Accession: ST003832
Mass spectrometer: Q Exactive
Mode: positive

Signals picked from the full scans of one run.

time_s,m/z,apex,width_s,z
310,548.210,3.1e5,42,-
310,673.282,1.9e5,25,-
310,746.323,7.0e4,18,-
310,633.251,6.8e4,34,-
310,386.073,4.3e4,18,-
311,523.182,3.7e5,49,-
311,754.335,2.2e5,28,-
311,173.128,2.0e5,57,-
311,132.097,1.6e5,25,-
311,551.177,8.2e4,46,-
311,566.188,8.1e4,34,-
311,168.069,7.7e4,10,-
311,159.077,6.6e4,36,-
311,171.048,5.9e4,6,-
311,134.109,5.6e4,12,-
311,694.314,5.4e4,7,-
313,591.216,3.7e5,49,1
313,552.173,2.6e5,51,-
313,638.206,1.6e5,37,1
313,530.199,1.4e5,30,-
313,337.160,1.3e5,12,-
313,559.189,9.7e4,58,-
313,645.224,6.9e4,33,-
313,753.337,6.2e4,7,-
313,227.102,4.9e4,30,-
313,205.191,4.9e4,10,-
313,386.128,4.5e4,12,-
314,747.318,2.4e5,34,1
314,532.199,9.8e4,49,-
314,309.227,9.7e4,104,-
314,248.169,8.9e4,75,-
314,497.187,7.8e4,49,-
314,674.281,7.2e4,15,-
314,526.184,7.0e4,49,-
314,600.241,6.9e4,21,-
314,123.100,6.1e4,36,-
314,553.121,5.9e4,28,-
314,281.134,5.2e4,28,-
314,354.139,4.8e4,9,-
316,590.219,1.3e5,34,-
316,495.186,9.6e4,54,-
316,193.134,5.1e4,16,-
316,229.154,4.4e4,12,-
320,147.088,5.5e4,18,-
320,490.154,4.7e4,9,-
322,230.113,7.3e4,25,-
322,310.113,5.7e4,16,-
323,121.084,6.5e4,16,-
323,218.066,5.7e4,22,-
323,628.210,5.1e4,16,-
323,157.170,4.3e4,9,-
325,221.113,4.6e5,6,-
325,426.104,3.2e5,10,-
325,540.173,1.3e5,28,-
325,126.101,6.8e4,19,-
325,460.087,4.4e4,9,-
326,162.998,6.1e4,28,-
326,240.142,5.1e4,15,-
326,126.074,5.1e4,12,-
328,130.061,3.7e5,58,-
328,130.086,7.8e4,37,-
328,523.079,7.2e4,34,-
328,193.143,6.4e4,28,-
328,582.183,6.0e4,34,-
328,152.047,5.6e4,25,-
328,243.097,5.4e4,12,-
328,464.160,5.1e4,9,-
328,674.281,5.0e4,15,-
329,127.061,7.0e4,22,-
329,85.028,5.2e4,18,-
331,193.090,6.2e4,39,-
331,175.090,5.0e4,15,-
332,447.091,1.6e5,40,-
332,166.097,1.5e5,133,-
332,237.196,6.2e4,34,-
332,245.076,4.7e4,15,-
332,774.598,4.7e4,12,-
332,262.159,4.3e4,16,-
334,190.050,7.3e4,22,-
334,176.092,6.8e4,76,-
334,589.198,6.1e4,19,-
334,127.073,5.5e4,15,-
335,190.082,2.5e5,31,-
335,155.045,9.4e4,40,-
337,427.166,2.5e5,54,-
337,174.059,1.6e5,36,-
337,555.208,1.2e5,27,-
337,139.124,1.1e5,34,-
337,346.076,1.0e5,42,-
337,694.314,1.0e5,9,-
337,715.292,6.9e4,42,-
337,324.092,6.6e4,69,-
337,562.223,6.5e4,19,-
337,202.107,6.2e4,33,-
337,502.203,5.5e4,10,-
337,386.073,5.5e4,19,-
337,631.208,4.9e4,10,-
338,556.204,4.8e5,30,1
338,740.321,2.2e5,27,-
338,208.064,1.8e5,79,-
338,569.186,1.1e5,24,-
338,687.296,8.8e4,21,-
338,164.143,8.1e4,81,-
338,478.155,7.9e4,39,-
338,290.095,7.7e4,43,-
338,237.911,7.4e4,36,-
338,377.250,6.7e4,21,-
338,189.051,6.6e4,19,-
338,354.066,6.4e4,25,-
338,595.211,5.8e4,13,-
338,142.050,5.8e4,16,-
338,157.170,4.5e4,10,-
338,414.068,4.5e4,12,-
340,261.155,3.3e5,43,-
340,577.200,2.4e5,19,-
340,733.303,2.3e5,30,1
340,563.221,2.2e5,27,-
340,180.146,1.2e5,36,-
340,571.186,1.2e5,22,-
340,601.212,1.2e5,21,-
340,288.118,1.1e5,31,-
340,482.167,1.1e5,19,-
340,554.151,1.1e5,19,-
340,139.076,8.6e4,30,-
340,164.067,5.2e4,9,-
341,130.159,4.0e5,49,-
341,127.039,3.7e5,36,-
341,394.170,3.1e5,25,-
341,401.187,1.4e5,22,-
341,588.194,1.2e5,46,-
341,624.191,1.0e5,57,-
341,132.142,9.5e4,42,-
341,719.287,9.1e4,28,-
341,338.155,7.1e4,25,-
341,726.304,5.9e4,30,-
341,237.169,5.7e4,16,-
341,284.294,4.9e4,7,-
343,268.172,1.6e5,28,-
343,503.200,1.5e5,51,-
343,132.062,1.3e5,30,-
343,116.071,1.2e5,37,-
343,393.121,9.6e4,43,-
343,198.076,8.9e4,45,-
343,468.134,7.0e4,31,-
343,509.071,5.3e4,31,-
343,722.310,5.3e4,13,-
344,570.183,4.1e5,57,-
344,603.213,1.5e5,21,-
344,144.066,1.5e5,106,-
344,232.081,1.4e5,126,-
344,133.108,1.0e5,40,-
344,347.108,7.8e4,40,-
344,556.168,6.1e4,13,-
344,186.124,4.1e4,10,-
346,282.118,4.4e5,6,-
346,440.083,3.7e5,6,-
346,496.183,3.7e5,52,-
346,250.092,3.0e5,45,-
346,264.107,2.7e5,42,-
346,609.226,2.1e5,52,-
346,368.099,1.7e5,13,-
346,370.233,1.6e5,45,-
346,138.122,1.4e5,30,-
346,166.071,1.3e5,97,-
346,426.104,1.3e5,12,-
346,510.162,1.2e5,25,-
346,354.139,1.1e5,24,-
346,259.092,1.0e5,54,-
346,544.168,8.9e4,30,-
346,190.050,7.4e4,153,-
346,517.179,6.9e4,18,-
346,188.092,6.9e4,43,-
346,350.088,6.6e4,55,-
346,395.173,6.1e4,19,-
346,451.136,5.6e4,21,-
346,128.144,5.4e4,25,-
346,728.283,4.9e4,7,-
347,245.065,3.5e5,33,-
347,133.099,3.4e5,31,-
347,515.079,1.1e5,106,-
347,176.139,8.2e4,51,-
347,305.134,5.4e4,18,-
347,229.082,5.3e4,18,-
349,130.050,4.3e5,43,-
349,91.107,1.5e5,31,-
349,87.093,8.2e4,27,-
349,207.061,6.8e4,25,-
350,231.097,3.9e5,42,-
350,216.086,2.3e5,22,-
350,339.139,1.5e5,34,-
350,721.266,1.2e5,27,-
350,145.061,1.1e5,19,-
350,320.108,7.6e4,13,-
350,452.175,5.6e4,27,-
352,195.038,2.1e5,36,-
352,228.123,1.0e5,112,-
352,323.144,1.0e5,24,-
352,139.163,5.8e4,15,-
352,271.092,4.9e4,16,-
353,218.102,6.3e4,13,-
